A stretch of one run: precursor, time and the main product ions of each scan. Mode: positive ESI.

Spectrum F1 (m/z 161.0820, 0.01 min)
   mass/charge         Height
       79.0296              8
       92.0499              6
       93.0452             34
       95.0608             12
       96.0448             13
      105.0450              3
      107.0605              3
      108.0559              5
      111.0555              6
      119.0605             14
      120.0558             64
      121.0636             18
      134.0713             13
      161.0821            100

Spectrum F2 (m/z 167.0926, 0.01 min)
   mass/charge         Height
      125.0822            100
      149.0234             15
      167.0927             16

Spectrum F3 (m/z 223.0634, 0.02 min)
   mass/charge         Height
       89.0602             65
      103.9909             14
      133.0855             29
      142.9919             17
      148.8611             16
      223.0634            100

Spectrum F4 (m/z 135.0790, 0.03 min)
   mass/charge         Height
       84.0323              9
       93.0451             94
       94.0529            100
       95.0610              5
      135.0790             97

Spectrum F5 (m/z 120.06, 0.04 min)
   mass/charge         Height
       79.0296            100
       93.0451             79

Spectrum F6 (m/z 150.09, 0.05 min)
   mass/charge         Height
       81.0454             22
       85.9151             15
      108.0562            100
      122.0321             60

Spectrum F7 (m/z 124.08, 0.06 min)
   mass/charge         Height
       82.0531             64
       83.0502             16
       83.0564            100

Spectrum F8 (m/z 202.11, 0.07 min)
   mass/charge         Height
      161.0820            100
      179.0924             39
      202.1084             17

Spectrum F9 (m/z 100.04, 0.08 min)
   mass/charge         Height
       82.0736              8
       83.0861             39
       85.0401             30
      100.0397            100

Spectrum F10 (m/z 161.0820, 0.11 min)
   mass/charge         Height
       79.0296              7
       92.0497              6
       93.0452             38
       94.0530              3
       95.0608             13
       96.0447             16
      107.0606              4
      108.0559              4
      111.0555              6
      119.0605             16
      120.0558             64
      121.0636             22
      134.0711             11
      161.0820            100

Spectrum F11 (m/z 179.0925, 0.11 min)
   mass/charge         Height
       95.0608             16
      120.0555              3
      137.0821            100
      179.0926             19

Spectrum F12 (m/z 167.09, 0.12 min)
   mass/charge         Height
      125.0822            100
      149.0230             12
      167.0927             15

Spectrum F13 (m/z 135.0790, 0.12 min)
   mass/charge         Height
       84.0323              8
       93.0451             96
       94.0530            100
       95.0607              3
      135.0791             87

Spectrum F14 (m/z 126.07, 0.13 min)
   mass/charge         Height
       84.9601            100
      102.9705             26
      120.9809             11

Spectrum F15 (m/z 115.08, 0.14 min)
   mass/charge         Height
       80.0348              3
       82.9947              4
       88.9689              7
       90.9481             41
       91.0011              7
       91.9486             44
       92.0000            100
       97.0652             14
      101.0053              6
      108.9585              7
      109.9595              3

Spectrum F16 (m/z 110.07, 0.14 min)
   mass/charge         Height
       77.9992             11
       85.0073              5
       87.0044            100
       90.9480              3
       96.0096              6

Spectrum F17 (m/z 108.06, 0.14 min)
   mass/charge         Height
       85.0073            100
       88.0047             17
       94.0125             18
       97.0099             12

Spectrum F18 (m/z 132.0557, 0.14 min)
   mass/charge         Height
       88.0047            100
       89.0024             93
       90.9036             22
       90.9481             27
       97.0099             90
       98.0076             79
      100.0146             10
      107.0127              8
      113.9639             46
      115.9642             34
      116.9728              7
      117.9596             25
      121.9662             14
      122.0193             13

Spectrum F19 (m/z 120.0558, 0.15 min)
   mass/charge         Height
       78.9311            100
       84.9603             19
       85.0075              4
       88.0046             22
       90.9481              3
       96.9415             46
       97.0097             23
       97.0158              9
      113.9641             19
      114.9517              9
      114.9709              9
      115.9643              9
      117.9596              3
      120.0558              4

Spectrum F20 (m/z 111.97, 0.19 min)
   mass/charge         Height
       88.0047              8
       88.9528             21
       89.0024            100
       97.0099              7
       98.0076             79
      106.9631              3
      107.0128              6
      111.9685              7

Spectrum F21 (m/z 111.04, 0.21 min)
   mass/charge         Height
       87.0045             10
       88.0047            100
       97.0099             70
      106.0150              5

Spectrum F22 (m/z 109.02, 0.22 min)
   mass/charge         Height
       77.0016              4
       81.0705              3
       86.0069            100
       88.0047              5
       88.9528              4
       89.0025              3
       95.0121             21
       97.0100              6

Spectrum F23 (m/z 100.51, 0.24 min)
   mass/charge         Height
       83.0498              4
       83.0860              5
       88.0046              5
       89.0024            100
       97.0099              3
       98.0077             82

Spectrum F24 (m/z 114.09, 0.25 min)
   mass/charge         Height
       90.9481            100
      108.9585             15
      114.0915             33

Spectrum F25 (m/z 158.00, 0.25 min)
   mass/charge         Height
       78.9974              6
       97.0079             24
      102.0916              5
      106.9922             43
      111.9685             18
      125.0026            100
      129.9790              9
      158.0029              4

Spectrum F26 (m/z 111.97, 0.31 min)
   mass/charge         Height
       84.0808              3
       88.9528            100
       89.0024             71
       98.0076             76
      106.9630             20
      111.9686             33

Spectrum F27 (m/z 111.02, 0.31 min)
   mass/charge         Height
       79.0186             11
       83.0496              8
       83.0609              3
       87.0045             29
       88.0047            100
       97.0099             89
      106.0153              7

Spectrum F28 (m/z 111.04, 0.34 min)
   mass/charge         Height
       79.0185              7
       83.0497              4
       87.0047             19
       88.0047            100
       97.0099             78

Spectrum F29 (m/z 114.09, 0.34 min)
   mass/charge         Height
       90.9481            100
      108.9585             17
      114.0915             46

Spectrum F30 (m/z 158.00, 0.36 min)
   mass/charge         Height
       78.9975              6
       97.0080             27
      102.0921              4
      106.9922             48
      111.9686             27
      125.0026            100
      129.9789             13

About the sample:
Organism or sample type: Homo sapiens
Instrument: Q Exactive
Method: Q Exactive
Material: feces
Study: AMG SeedGrant
Repository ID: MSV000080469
